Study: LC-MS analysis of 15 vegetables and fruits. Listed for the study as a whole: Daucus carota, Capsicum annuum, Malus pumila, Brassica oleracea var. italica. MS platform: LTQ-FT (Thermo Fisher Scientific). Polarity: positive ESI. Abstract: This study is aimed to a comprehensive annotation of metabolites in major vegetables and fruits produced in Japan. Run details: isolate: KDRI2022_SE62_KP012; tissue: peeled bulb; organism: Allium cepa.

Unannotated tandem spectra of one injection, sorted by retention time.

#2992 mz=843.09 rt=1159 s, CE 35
710.68 100 / 754.48 30 / 794.68 40

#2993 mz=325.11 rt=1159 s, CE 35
268.11 100 / 269.13 21 / 289.00 8

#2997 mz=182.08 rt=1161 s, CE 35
135.90 24 / 164.87 100

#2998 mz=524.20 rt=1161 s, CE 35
164.99 14 / 182.00 100

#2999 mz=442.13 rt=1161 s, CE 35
164.99 21 / 264.89 41 / 313.01 100 / 329.93 39 / 334.26 21 / 352.09 14
355.22 15 / 395.80 24 / 397.37 22 / 423.87 20

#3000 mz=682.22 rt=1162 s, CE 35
324.38 8 / 325.06 31 / 339.80 8 / 418.09 9 / 426.14 16 / 502.49 11
505.29 9 / 519.70 100

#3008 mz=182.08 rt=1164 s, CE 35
136.02 24 / 164.93 100

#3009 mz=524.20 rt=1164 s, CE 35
165.00 15 / 181.94 100 / 361.77 3

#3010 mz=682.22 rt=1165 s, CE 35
324.84 51 / 339.94 34 / 342.92 18 / 501.70 9 / 505.02 7 / 519.81 100
560.20 10 / 582.29 5 / 594.00 8 / 613.97 10

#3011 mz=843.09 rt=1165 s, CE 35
434.15 100 / 578.21 51

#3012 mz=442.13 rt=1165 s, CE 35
182.12 20 / 203.04 6 / 265.12 15 / 313.06 100 / 351.52 8 / 352.21 27
367.14 10 / 368.88 21 / 406.37 12

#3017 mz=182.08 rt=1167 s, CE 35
135.97 27 / 164.90 100

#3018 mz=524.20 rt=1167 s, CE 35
164.95 17 / 181.95 100

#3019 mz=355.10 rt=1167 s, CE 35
177.90 100 / 266.96 5 / 309.12 4 / 313.16 16 / 330.93 9

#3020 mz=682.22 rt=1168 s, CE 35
311.08 19 / 324.86 32 / 342.81 8 / 418.15 14 / 501.91 20 / 519.36 36
520.03 100 / 534.88 9 / 592.02 13 / 636.20 8

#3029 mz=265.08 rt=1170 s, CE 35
118.82 85 / 135.84 100 / 248.08 11

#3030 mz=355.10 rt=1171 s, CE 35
178.00 100 / 264.36 3 / 313.08 12 / 314.13 4 / 331.13 3 / 336.80 5

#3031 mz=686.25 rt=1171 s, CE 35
270.86 15 / 288.89 45 / 290.01 23 / 324.89 100 / 325.90 51 / 342.68 42
343.90 16 / 487.85 9 / 523.98 38 / 524.98 49

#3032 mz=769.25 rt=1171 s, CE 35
265.06 100 / 588.03 3

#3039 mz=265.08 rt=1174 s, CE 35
118.85 88 / 135.81 100 / 248.00 10

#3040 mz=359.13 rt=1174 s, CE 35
131.65 3 / 177.88 100 / 182.08 3 / 244.13 5 / 269.06 4 / 271.96 6
286.04 11 / 313.10 8 / 340.99 6

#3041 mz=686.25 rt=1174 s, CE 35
253.01 8 / 288.79 39 / 289.94 11 / 324.86 100 / 325.98 36 / 342.68 39
343.90 18 / 487.46 7 / 524.03 50 / 525.08 29

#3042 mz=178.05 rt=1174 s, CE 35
87.80 100 / 113.86 6 / 159.91 31

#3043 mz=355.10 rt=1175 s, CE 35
177.99 100 / 266.98 5 / 309.03 3 / 313.31 15 / 330.95 9 / 331.90 5

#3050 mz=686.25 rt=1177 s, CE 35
258.96 5 / 270.98 9 / 288.84 28 / 306.80 7 / 324.86 100 / 342.74 34
343.99 8 / 486.98 7 / 523.43 7 / 524.05 49

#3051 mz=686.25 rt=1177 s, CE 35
271.06 16 / 289.10 21 / 289.82 13 / 324.90 100 / 325.87 49 / 342.92 18
343.94 20 / 486.87 9 / 523.98 52 / 524.94 44

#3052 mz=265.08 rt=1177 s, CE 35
118.85 85 / 135.81 100 / 247.99 8

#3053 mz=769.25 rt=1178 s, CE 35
265.01 100

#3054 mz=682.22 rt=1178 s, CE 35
325.32 42 / 340.00 5 / 343.22 6 / 344.18 7 / 357.29 4 / 519.86 29
520.91 100 / 637.25 10

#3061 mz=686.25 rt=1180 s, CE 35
258.86 10 / 271.01 10 / 288.25 6 / 288.91 28 / 324.35 8 / 325.01 100
342.81 33 / 344.06 12 / 486.86 9 / 523.98 65

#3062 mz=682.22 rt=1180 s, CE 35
242.08 49 / 272.21 12 / 339.96 12 / 340.94 41 / 343.61 11 / 425.24 15
486.47 21 / 502.78 19 / 521.01 100

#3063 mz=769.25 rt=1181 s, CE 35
265.03 100 / 516.36 6

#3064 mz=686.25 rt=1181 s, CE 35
288.69 36 / 290.90 23 / 324.83 96 / 325.91 64 / 326.93 60 / 343.50 63
344.69 29 / 523.99 28 / 525.09 69 / 526.10 100

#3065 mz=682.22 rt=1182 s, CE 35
214.04 18 / 324.72 37 / 340.85 26 / 342.24 31 / 355.46 23 / 428.93 24
520.18 17 / 520.98 38 / 521.94 100 / 554.93 29

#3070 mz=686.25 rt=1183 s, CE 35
270.97 9 / 288.92 41 / 307.01 6 / 324.27 17 / 324.98 100 / 342.26 11
342.87 34 / 344.07 11 / 486.80 11 / 523.97 78

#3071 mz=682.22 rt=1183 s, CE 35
325.90 33 / 375.64 43 / 502.19 35 / 519.35 77 / 520.30 87 / 520.92 100

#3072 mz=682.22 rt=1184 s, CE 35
288.06 34 / 307.37 55 / 339.68 37 / 341.25 32 / 354.88 29 / 519.92 39
521.56 100

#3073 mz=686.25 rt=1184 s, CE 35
289.17 24 / 290.58 32 / 324.70 60 / 325.66 91 / 326.89 100 / 342.83 41
343.79 51 / 344.81 27 / 524.95 53 / 525.93 96

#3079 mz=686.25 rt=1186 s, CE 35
288.82 43 / 289.96 50 / 324.79 74 / 325.85 85 / 326.87 83 / 342.67 61
344.80 48 / 524.17 45 / 525.13 58 / 525.98 100

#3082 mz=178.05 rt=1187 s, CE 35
87.79 100 / 113.91 6 / 159.88 31

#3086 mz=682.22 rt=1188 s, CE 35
288.87 8 / 324.93 26 / 339.89 22 / 342.76 12 / 501.96 12 / 519.21 10
519.81 100

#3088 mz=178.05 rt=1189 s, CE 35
87.84 100 / 113.89 6 / 159.96 32

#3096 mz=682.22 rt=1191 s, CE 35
288.89 8 / 324.92 25 / 339.84 22 / 342.72 11 / 357.65 3 / 501.84 10
519.17 17 / 519.84 100

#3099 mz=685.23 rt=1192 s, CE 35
271.96 31 / 324.82 45 / 326.22 34 / 327.01 47 / 340.73 31 / 341.54 24
343.88 38 / 430.09 29 / 520.16 34 / 522.63 100

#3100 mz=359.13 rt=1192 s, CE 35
177.91 95 / 179.94 24 / 201.41 28 / 272.02 35 / 286.94 33 / 303.24 76
317.09 100 / 323.98 18 / 340.13 20 / 340.78 51

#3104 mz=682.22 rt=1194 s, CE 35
288.99 6 / 325.05 19 / 339.95 18 / 342.90 8 / 357.60 4 / 486.54 3
501.84 5 / 519.18 6 / 519.88 100

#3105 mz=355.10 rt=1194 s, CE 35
113.78 5 / 169.04 5 / 177.99 100 / 314.32 4 / 327.19 8 / 337.31 3

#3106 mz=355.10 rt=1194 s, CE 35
160.01 10 / 177.93 100 / 178.96 76 / 222.77 4 / 267.45 4 / 278.41 4
314.11 12 / 315.29 4

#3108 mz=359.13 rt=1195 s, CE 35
177.93 100 / 180.00 10 / 286.03 4

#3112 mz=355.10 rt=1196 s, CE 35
159.98 4 / 177.92 100

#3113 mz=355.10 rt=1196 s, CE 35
114.71 4 / 160.87 7 / 177.91 100 / 179.01 85 / 266.99 4 / 314.23 8
332.21 6 / 337.93 6

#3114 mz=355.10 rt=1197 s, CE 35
159.88 7 / 177.90 99 / 179.07 17 / 180.01 100 / 339.27 6

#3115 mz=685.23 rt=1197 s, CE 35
340.35 8 / 343.88 9 / 345.37 15 / 504.11 9 / 505.59 10 / 507.23 4
519.45 10 / 521.62 14 / 522.23 4 / 523.02 100

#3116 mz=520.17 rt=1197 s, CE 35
177.97 100 / 268.10 4 / 281.23 9 / 296.42 4 / 297.60 8 / 455.79 7
457.32 3 / 501.88 5

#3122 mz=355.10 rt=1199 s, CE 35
177.98 100

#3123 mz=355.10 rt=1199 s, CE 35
159.93 6 / 160.87 4 / 177.96 100 / 179.01 55 / 312.24 3 / 314.32 5
327.42 4

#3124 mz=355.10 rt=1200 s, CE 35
162.12 4 / 177.91 100 / 178.95 16 / 179.92 100 / 228.12 3 / 339.17 3

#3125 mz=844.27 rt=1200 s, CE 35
288.60 19 / 324.98 100 / 343.06 13 / 486.47 12 / 501.73 84 / 520.07 24
663.85 72 / 681.92 74 / 825.80 100 / 826.41 14

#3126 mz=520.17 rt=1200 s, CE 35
177.83 100 / 266.98 4 / 270.33 13 / 281.82 8 / 294.58 3 / 296.25 6
337.54 19 / 430.15 4 / 476.06 7

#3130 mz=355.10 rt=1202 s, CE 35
160.09 3 / 177.93 100 / 179.34 16 / 180.04 97

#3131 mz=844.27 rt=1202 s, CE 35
288.73 21 / 324.88 64 / 342.36 6 / 484.00 7 / 486.40 17 / 501.70 52
519.83 26 / 663.76 71 / 681.96 75 / 825.81 100

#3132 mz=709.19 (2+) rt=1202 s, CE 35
465.41 4 / 528.21 15 / 544.30 7 / 545.25 38 / 546.15 100 / 547.11 38
690.28 19

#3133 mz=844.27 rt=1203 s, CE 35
324.81 54 / 325.97 38 / 488.08 27 / 502.43 25 / 663.97 68 / 664.91 100
682.44 77 / 683.13 45 / 825.88 31 / 827.03 57

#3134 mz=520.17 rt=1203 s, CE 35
177.94 100 / 211.24 20 / 221.97 17 / 266.94 13 / 296.57 19 / 385.16 13
404.33 30 / 502.14 68

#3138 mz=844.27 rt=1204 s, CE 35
270.71 18 / 288.90 30 / 324.92 100 / 340.01 31 / 486.80 17 / 501.75 63
519.82 35 / 663.82 84 / 681.96 82 / 825.81 81

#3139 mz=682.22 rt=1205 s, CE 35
324.10 28 / 340.81 16 / 343.91 40 / 472.12 29 / 487.94 26 / 502.63 32
506.99 35 / 520.92 53 / 593.12 100

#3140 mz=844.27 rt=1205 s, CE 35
288.94 28 / 324.83 69 / 486.79 70 / 502.93 29 / 527.12 29 / 663.95 70
681.98 37 / 683.02 100 / 826.14 34 / 826.96 43

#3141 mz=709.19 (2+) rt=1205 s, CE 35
389.48 13 / 531.35 14 / 545.30 78 / 546.11 100 / 547.10 25 / 548.40 12
591.00 11 / 618.65 28 / 648.06 48 / 663.00 12

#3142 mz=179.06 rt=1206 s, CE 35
87.79 100 / 88.90 94 / 114.85 8 / 132.95 4 / 160.89 64

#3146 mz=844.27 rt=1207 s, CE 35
252.92 27 / 288.94 14 / 321.82 17 / 324.81 100 / 501.83 90 / 520.02 50
662.84 29 / 663.74 75 / 681.94 79 / 825.95 85

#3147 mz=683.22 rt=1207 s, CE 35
341.93 6 / 343.24 16 / 343.97 15 / 357.35 18 / 404.13 23 / 486.28 6
487.12 6 / 519.96 18 / 520.81 100 / 553.69 11

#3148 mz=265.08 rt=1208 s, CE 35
118.83 88 / 135.84 100 / 248.07 10

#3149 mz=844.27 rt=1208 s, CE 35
324.96 97 / 326.08 45 / 502.06 35 / 503.72 100 / 520.34 43 / 665.91 42
683.24 32 / 683.89 82 / 809.87 38 / 827.88 73

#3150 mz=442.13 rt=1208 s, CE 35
179.06 69 / 265.15 50 / 266.13 36 / 313.21 84 / 315.73 89 / 353.19 100
378.16 44 / 396.17 67 / 425.32 79

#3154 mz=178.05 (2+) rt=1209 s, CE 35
87.82 100 / 113.84 6 / 159.90 32

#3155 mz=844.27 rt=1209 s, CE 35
325.12 87 / 327.11 61 / 339.60 29 / 521.36 24 / 663.82 43 / 665.82 33
682.47 45 / 683.83 100 / 705.53 65 / 827.89 61

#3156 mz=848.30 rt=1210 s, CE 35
258.99 9 / 271.03 7 / 288.77 26 / 324.92 100 / 343.06 15 / 504.65 6
506.07 6 / 523.99 8 / 668.07 13 / 685.78 26

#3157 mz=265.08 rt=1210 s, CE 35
118.84 85 / 135.85 100 / 248.07 8

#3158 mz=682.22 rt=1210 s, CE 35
235.96 9 / 270.98 15 / 325.10 8 / 340.46 23 / 344.48 10 / 519.85 64
520.88 100 / 565.79 8 / 591.50 9 / 637.02 12

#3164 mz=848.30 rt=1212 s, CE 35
271.01 9 / 288.81 33 / 324.87 100 / 342.76 20 / 486.76 18 / 505.92 10
523.90 7 / 668.01 9 / 685.30 7 / 686.10 28

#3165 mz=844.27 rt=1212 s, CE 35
270.85 18 / 288.79 26 / 325.02 71 / 325.99 29 / 342.74 18 / 503.21 18
503.85 44 / 521.86 26 / 666.04 21 / 684.01 100

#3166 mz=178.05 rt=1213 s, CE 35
87.81 100 / 113.92 5 / 159.90 33

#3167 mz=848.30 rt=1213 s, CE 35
288.89 16 / 324.96 100 / 342.76 11 / 434.09 11 / 434.82 7 / 486.60 22
504.13 7 / 505.13 9 / 515.42 13 / 686.04 42

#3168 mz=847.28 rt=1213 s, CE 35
253.16 29 / 324.58 33 / 325.32 42 / 342.67 52 / 504.18 31 / 520.94 27
521.93 75 / 665.89 27 / 683.90 100 / 684.90 56

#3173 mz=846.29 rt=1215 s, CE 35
486.43 100 / 503.71 24 / 521.68 24 / 684.03 45

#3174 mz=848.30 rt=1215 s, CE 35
270.93 10 / 288.86 40 / 324.15 8 / 324.89 100 / 342.62 21 / 434.19 9
486.65 14 / 505.89 9 / 523.89 21 / 686.02 50

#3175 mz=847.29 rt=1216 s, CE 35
504.46 100 / 669.54 33

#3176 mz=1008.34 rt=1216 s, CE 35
503.88 100

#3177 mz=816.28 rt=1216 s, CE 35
752.01 100

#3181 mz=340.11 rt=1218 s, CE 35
214.04 37 / 232.11 8 / 250.00 5 / 303.73 20 / 321.89 100

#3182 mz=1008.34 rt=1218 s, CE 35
846.44 100

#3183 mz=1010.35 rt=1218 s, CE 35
325.08 40 / 434.11 23 / 486.84 15 / 515.23 36 / 596.25 100 / 677.28 17
839.36 13 / 846.42 24 / 847.93 12 / 929.39 20

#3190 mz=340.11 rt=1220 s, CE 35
214.02 41 / 232.02 8 / 250.05 5 / 303.93 18 / 321.90 100

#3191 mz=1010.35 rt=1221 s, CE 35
289.04 18 / 324.94 100 / 342.45 14 / 344.21 23 / 486.57 17 / 505.77 13
515.12 41 / 596.22 36 / 677.43 25 / 847.94 26

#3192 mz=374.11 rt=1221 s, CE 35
164.99 10 / 181.94 100

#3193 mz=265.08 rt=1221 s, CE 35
118.85 81 / 135.86 100 / 247.98 10

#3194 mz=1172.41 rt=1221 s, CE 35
434.65 20 / 486.93 26 / 667.82 20 / 677.42 80 / 684.94 39 / 828.37 17
830.30 20 / 846.73 38 / 1008.05 33 / 1008.96 100

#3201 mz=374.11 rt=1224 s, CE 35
135.95 5 / 164.99 11 / 182.01 100

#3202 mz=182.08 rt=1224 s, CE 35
135.96 24 / 164.90 100

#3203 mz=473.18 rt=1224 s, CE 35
181.97 3 / 238.04 5 / 255.99 5 / 274.00 100 / 291.89 11
